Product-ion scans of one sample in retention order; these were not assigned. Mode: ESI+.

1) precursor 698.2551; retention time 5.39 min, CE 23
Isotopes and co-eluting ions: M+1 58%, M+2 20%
strong (>30%): 184.073
medium (5-30%): 185.077 221.084 257.830 295.103 369.122 385.984 442.822 583.418 665.460

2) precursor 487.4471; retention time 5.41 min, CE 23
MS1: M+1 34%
strong (>30%): 61.046 68.007 73.065 102.063 172.074 256.717 445.268 469.182

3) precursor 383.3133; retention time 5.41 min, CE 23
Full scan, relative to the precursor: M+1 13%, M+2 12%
strong (>30%): 383.312
weak (<5%): 50.220 52.463 59.163 59.983 61.626 66.726 66.779 75.283 85.546 166.615 244.636

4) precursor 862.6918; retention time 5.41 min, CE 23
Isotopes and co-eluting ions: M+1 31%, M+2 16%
strong (>30%): 159.101 173.117 184.073 198.102 242.802 297.159 320.360 353.173 527.551 742.388 760.957

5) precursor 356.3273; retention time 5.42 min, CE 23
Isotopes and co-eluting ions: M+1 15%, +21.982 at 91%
strong (>30%): 61.040 73.047 91.057 284.295 286.009 287.005
medium (5-30%): 61.054 110.116 239.743 267.269 285.009 296.295

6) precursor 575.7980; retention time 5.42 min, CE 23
strong (>30%): 184.073 202.066 421.013 446.403 558.393

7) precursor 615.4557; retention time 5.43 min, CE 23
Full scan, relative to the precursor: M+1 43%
strong (>30%): 133.086 177.112 221.139
medium (5-30%): 199.126 199.901 243.152 265.165 345.005 410.963 598.547

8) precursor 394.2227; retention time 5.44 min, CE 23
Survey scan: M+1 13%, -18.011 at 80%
strong (>30%): 88.119 154.979 214.194 270.013 298.682 310.984 358.309

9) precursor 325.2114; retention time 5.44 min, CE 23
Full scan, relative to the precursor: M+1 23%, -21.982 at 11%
strong (>30%): 325.211
weak (<5%): 72.981 207.978

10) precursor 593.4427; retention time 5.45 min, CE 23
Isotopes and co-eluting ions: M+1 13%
strong (>30%): 133.086 177.112 221.139 577.134
medium (5-30%): 155.099 184.074 199.125 202.066 265.165 385.366 402.675 479.804

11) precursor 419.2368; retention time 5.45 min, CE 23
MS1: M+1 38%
strong (>30%): 121.101 145.826 164.909 363.171 390.721

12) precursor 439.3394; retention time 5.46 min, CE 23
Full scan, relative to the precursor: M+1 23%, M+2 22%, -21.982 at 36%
strong (>30%): 439.340
weak (<5%): 79.088 90.976 97.066 112.874 160.989 177.867 207.162 233.138 325.214

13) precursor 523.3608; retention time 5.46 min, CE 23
strong (>30%): 523.360
medium (5-30%): 455.169
weak (<5%): 73.065 85.058 90.977 130.063 151.188 161.881 238.775 325.212 362.684 387.182

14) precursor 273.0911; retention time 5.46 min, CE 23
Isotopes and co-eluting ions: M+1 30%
strong (>30%): 273.091
weak (<5%): 104.057 113.869

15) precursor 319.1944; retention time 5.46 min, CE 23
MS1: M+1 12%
strong (>30%): 319.194
weak (<5%): 87.974 96.857 113.877 126.826 146.130 163.986

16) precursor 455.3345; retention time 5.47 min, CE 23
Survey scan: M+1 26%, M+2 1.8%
strong (>30%): 455.334
weak (<5%): 90.977 325.211 387.182

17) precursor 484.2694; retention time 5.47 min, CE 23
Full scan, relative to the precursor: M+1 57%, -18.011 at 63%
strong (>30%): 484.276
medium (5-30%): 57.070 73.065 89.060 103.134 190.117 229.216 474.144

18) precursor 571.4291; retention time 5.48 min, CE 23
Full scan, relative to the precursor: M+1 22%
strong (>30%): 133.086 177.112 221.139 355.129 427.187 499.242
medium (5-30%): 199.126 219.124 341.149 344.964 385.369 397.243 423.954 427.743 479.875 480.967 503.307

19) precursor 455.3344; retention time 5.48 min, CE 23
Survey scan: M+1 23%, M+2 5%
strong (>30%): 73.065 82.012 107.078 170.837 324.682 455.334

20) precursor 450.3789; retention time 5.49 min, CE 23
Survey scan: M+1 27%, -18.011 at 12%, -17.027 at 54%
strong (>30%): 56.976 84.001 97.033 323.393 348.979

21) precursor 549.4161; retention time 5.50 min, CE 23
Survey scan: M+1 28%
strong (>30%): 133.086 177.112 221.139 406.249
medium (5-30%): 140.101 155.100 256.831 406.751 467.139 507.801

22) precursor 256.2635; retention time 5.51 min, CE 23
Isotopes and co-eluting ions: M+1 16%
strong (>30%): 256.263

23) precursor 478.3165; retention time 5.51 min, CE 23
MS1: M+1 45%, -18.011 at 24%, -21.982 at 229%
strong (>30%): 55.046 76.025 87.943 102.072 131.047 213.025 215.824

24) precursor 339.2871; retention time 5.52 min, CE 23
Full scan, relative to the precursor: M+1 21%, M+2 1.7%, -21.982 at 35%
strong (>30%): 339.287
weak (<5%): 322.318

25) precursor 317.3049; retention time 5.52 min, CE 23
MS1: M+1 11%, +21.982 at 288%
strong (>30%): 60.385 68.999 71.775 93.729 95.819 103.224 131.263 156.686 191.421 202.066

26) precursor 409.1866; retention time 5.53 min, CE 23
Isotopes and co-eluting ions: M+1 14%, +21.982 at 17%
strong (>30%): 87.055
medium (5-30%): 59.938 266.294 337.128
weak (<5%): 73.065 116.129 284.123

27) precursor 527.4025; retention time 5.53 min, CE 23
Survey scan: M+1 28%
strong (>30%): 133.086 177.113 190.066 221.138 321.391
medium (5-30%): 363.869

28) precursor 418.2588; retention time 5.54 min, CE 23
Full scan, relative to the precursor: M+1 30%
strong (>30%): 273.221 274.225
medium (5-30%): 159.880 209.797

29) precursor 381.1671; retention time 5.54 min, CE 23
strong (>30%): 381.168
weak (<5%): 299.994

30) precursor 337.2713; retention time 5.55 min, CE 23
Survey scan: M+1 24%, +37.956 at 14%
strong (>30%): 337.271
weak (<5%): 70.965 88.091 183.939 219.918 230.010 256.882 283.070 307.280

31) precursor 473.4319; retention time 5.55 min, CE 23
strong (>30%): 73.052 85.023 88.978 204.259 280.691 283.766 295.848 324.875 356.693

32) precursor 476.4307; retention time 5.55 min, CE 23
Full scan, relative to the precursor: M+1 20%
strong (>30%): 71.921 72.037 78.037 87.948 96.100 106.985 124.147 174.915

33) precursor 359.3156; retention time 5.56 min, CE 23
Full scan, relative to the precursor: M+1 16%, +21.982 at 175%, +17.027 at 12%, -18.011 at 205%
strong (>30%): 299.850

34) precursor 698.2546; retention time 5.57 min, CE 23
strong (>30%): 184.074 311.294
medium (5-30%): 86.086 89.060 116.158 177.112 239.094 249.122 295.104 369.122 595.604 639.366

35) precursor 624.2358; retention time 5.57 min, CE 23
strong (>30%): 73.065 115.052 221.085 295.103 338.273 340.317 621.812

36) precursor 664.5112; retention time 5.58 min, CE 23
strong (>30%): 184.073
medium (5-30%): 173.154 238.838 608.397
weak (<5%): 219.805 342.365

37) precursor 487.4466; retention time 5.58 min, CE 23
strong (>30%): 67.817 83.753 93.336 100.846 108.506 111.316 144.401 180.143 184.741 302.948 453.648 469.537

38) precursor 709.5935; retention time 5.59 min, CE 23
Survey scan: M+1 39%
strong (>30%): 184.073
medium (5-30%): 83.108 107.988 115.936 162.922 185.077 198.103 641.404

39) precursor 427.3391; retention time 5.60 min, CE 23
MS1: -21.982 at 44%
strong (>30%): 427.339
weak (<5%): 63.011 127.025 146.081 301.082 365.283 382.411

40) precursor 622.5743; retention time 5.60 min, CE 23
strong (>30%): 184.073
medium (5-30%): 73.896 329.375 370.457 393.662 413.219

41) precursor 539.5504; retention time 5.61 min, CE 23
strong (>30%): 212.942 488.568

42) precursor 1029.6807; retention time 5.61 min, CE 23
strong (>30%): 131.106 145.122 198.102 297.160 353.174 409.186 456.311
medium (5-30%): 277.771 835.527

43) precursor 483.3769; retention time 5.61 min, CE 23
strong (>30%): 71.049 371.222 427.284
medium (5-30%): 98.998 174.082 427.250

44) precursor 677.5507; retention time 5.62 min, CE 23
strong (>30%): 184.073
medium (5-30%): 185.077 500.375
weak (<5%): 129.079 162.813 240.056 260.883 395.328 455.400

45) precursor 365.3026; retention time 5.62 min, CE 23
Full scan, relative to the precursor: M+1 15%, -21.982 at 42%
strong (>30%): 365.303

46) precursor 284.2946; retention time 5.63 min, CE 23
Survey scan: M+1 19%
strong (>30%): 284.295

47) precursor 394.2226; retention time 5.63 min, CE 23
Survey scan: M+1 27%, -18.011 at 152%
strong (>30%): 51.711 54.535 66.380 90.501 91.126 126.471 184.072 291.560

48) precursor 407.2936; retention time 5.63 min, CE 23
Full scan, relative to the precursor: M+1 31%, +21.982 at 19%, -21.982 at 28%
strong (>30%): 407.294

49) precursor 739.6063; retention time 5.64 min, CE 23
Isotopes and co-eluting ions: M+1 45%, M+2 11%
strong (>30%): 78.909 134.137 184.074 447.976 475.729

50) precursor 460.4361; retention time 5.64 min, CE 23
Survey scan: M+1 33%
strong (>30%): 104.080 167.146 321.070 326.108

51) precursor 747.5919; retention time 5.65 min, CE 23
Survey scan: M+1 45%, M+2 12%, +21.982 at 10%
strong (>30%): 747.591
weak (<5%): 407.295

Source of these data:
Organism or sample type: Homo sapiens
Acquired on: Thermo Orbitrap Exploris 240
Strain: HFF-hTERT fibroblasts
Treatment: HCMV infection (TB40/E-GFP)
Time: 48 hours post infection
Material: cultured fibroblast cells
This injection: sample source: Primary human fibroblast cells (HFF)
Title: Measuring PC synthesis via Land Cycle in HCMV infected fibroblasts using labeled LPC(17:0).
